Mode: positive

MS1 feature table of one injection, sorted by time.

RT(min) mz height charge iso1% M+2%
5.29 588.032 7.6e1 - - -
5.29 1532.155 5.3e1 1 49 -
5.29 592.015 5.0e1 - - -
5.29 1007.159 4.7e1 - - -
5.29 1040.101 4.3e1 - - -
5.29 158.002 2.9e1 - - -
5.29 990.210 2.4e1 - - -
5.29 524.211 2.0e1 - - -
5.30 525.082 6.3e1 - - -
5.30 1009.122 4.7e1 - - -
5.30 496.449 2.7e1 - - -
5.31 757.127 6.6e1 1 55 -
5.31 1008.132 3.0e1 - - -
5.32 956.173 4.2e1 - - -
5.32 999.154 3.3e1 - - -
5.34 584.334 3.9e1 - - -
5.34 800.116 2.2e1 - - -
5.34 209.148 4.8e1 - - -
5.34 409.143 3.3e1 - - -
5.35 195.136 8.8e1 - - -
5.35 416.240 7.5e1 - - -
5.35 137.098 4.8e1 - - -
5.35 149.136 4.2e1 - - -
5.37 130.015 1.7e1 - - -
5.38 186.953 3.4e1 - - -
5.38 837.932 1.7e1 - - -
5.39 520.196 5.9e1 - - -
5.39 771.147 3.2e1 - - -
5.40 835.183 9.2e1 1 41 -
5.40 158.006 3.2e1 - - -
5.40 479.086 2.0e1 - - -
5.41 128.955 4.7e1 - - -
5.42 112.019 2.8e1 - - -
5.44 775.143 3.5e1 - - -
5.44 771.157 2.7e1 - - -
5.45 466.191 1.6e1 - - -
5.45 721.165 2.8e1 - - -
5.46 283.137 1.7e1 - - -
5.48 491.086 4.9e1 - - -
5.49 509.108 4.4e1 - - -
